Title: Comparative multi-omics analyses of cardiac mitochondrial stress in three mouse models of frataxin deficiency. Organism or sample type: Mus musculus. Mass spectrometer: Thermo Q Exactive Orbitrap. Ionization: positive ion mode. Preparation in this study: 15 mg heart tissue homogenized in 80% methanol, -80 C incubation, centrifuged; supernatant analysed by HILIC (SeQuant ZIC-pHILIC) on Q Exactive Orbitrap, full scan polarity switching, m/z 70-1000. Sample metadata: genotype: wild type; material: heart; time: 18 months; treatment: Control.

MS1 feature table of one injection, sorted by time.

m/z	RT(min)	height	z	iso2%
192.944	4.38	4.1e4	-	-
164.143	4.40	5.0e4	-	-
208.169	4.42	3.4e5	-	-
166.097	4.42	1.2e5	-	-
174.149	4.42	5.9e4	-	-
100.039	4.45	5.2e4	-	-
267.172	4.47	7.1e4	-	-
208.118	4.47	5.2e4	-	-
233.914	4.51	1.1e5	-	-
235.913	4.51	9.8e4	-	-
152.948	4.51	5.4e4	-	-
324.845	4.51	3.2e4	-	-
322.847	4.51	2.8e4	-	-
250.941	4.51	2.7e4	-	-
154.946	4.51	2.5e4	-	-
162.008	4.54	3.3e4	-	-
304.211	4.58	9.5e4	-	-
168.065	4.58	4.9e4	-	-
252.195	4.58	4.7e4	1	-
150.055	4.58	2.7e4	-	-
200.139	4.63	2.7e4	-	-
252.109	4.67	2.7e4	-	-
167.079	4.69	1.1e5	-	-
128.070	4.69	9.3e4	-	-
145.097	4.69	7.2e4	-	-
504.218	4.69	4.9e4	1	-
238.115	4.69	3.4e4	-	-
142.086	4.72	7.9e4	-	-
328.211	4.72	4.6e4	-	-
309.022	4.72	3.0e4	-	-
203.150	4.72	2.5e4	-	-
358.206	4.74	3.7e4	-	-
273.045	4.74	3.2e4	-	-
125.071	4.76	2.8e5	-	-
285.130	4.76	3.2e4	-	-
300.120	4.78	2.6e4	-	-
256.022	4.81	5.5e4	-	-
248.163	4.81	2.5e4	-	-
234.040	4.83	7.4e4	-	-
152.037	4.83	7.0e4	-	-
199.144	4.83	3.4e4	-	-
165.051	4.85	3.9e5	-	-
125.090	4.85	6.1e4	-	-
118.122	4.85	3.6e4	-	-
194.154	4.88	5.3e4	-	-
320.243	4.88	4.6e4	-	-
150.128	4.88	3.1e4	-	-
199.080	4.90	4.1e4	-	-
101.071	4.94	2.2e5	1	-
111.092	4.94	5.5e4	-	-
158.117	4.94	3.5e4	-	-
238.180	4.99	1.5e5	1	-
102.128	4.99	1.1e5	-	-
237.105	4.99	4.8e4	-	-
200.164	4.99	2.8e4	-	-
244.154	5.01	3.4e5	1	-
144.138	5.01	1.2e5	-	-
266.138	5.01	1.1e5	1	-
142.123	5.01	6.1e4	-	-
172.133	5.01	3.7e4	-	-
217.107	5.03	4.0e5	1	-
173.081	5.03	1.7e5	1	-
240.102	5.03	1.6e5	1	-
155.070	5.03	3.7e4	-	-
140.143	5.03	2.5e4	-	-
252.144	5.06	3.9e5	1	-
235.117	5.06	3.8e5	1	-
314.180	5.06	8.9e4	1	-
279.081	5.06	2.6e4	-	-
319.136	5.08	3.8e4	-	-
145.133	5.10	3.0e4	-	-
189.970	5.12	2.5e4	-	-
220.136	5.15	8.8e4	-	-
203.139	5.15	4.2e4	-	-
230.084	5.17	1.3e5	1	-
85.028	5.17	3.4e4	-	-
210.112	5.17	3.4e4	-	-
152.070	5.19	3.3e4	-	-
105.042	5.23	3.1e5	-	-
208.118	5.23	1.6e5	-	-
232.173	5.23	3.2e4	-	-
222.148	5.23	3.1e4	-	-
128.953	5.26	4.5e5	-	-
74.096	5.26	2.0e5	-	-
254.136	5.26	1.9e5	1	-
190.107	5.26	6.4e4	-	-
144.102	5.26	5.3e4	-	-
85.028	5.26	5.1e4	-	-
164.107	5.26	3.7e4	-	-
72.081	5.26	3.6e4	-	-
117.138	5.28	6.0e4	-	-
233.152	5.30	1.1e5	-	-
216.159	5.30	7.1e4	-	-
268.153	5.30	3.2e4	-	-
268.063	5.30	2.6e4	-	-
292.035	5.32	5.5e4	-	-
319.054	5.32	4.5e4	-	-
112.062	5.32	3.6e4	-	-
223.107	5.32	3.4e4	-	-
461.220	5.32	2.6e4	-	-
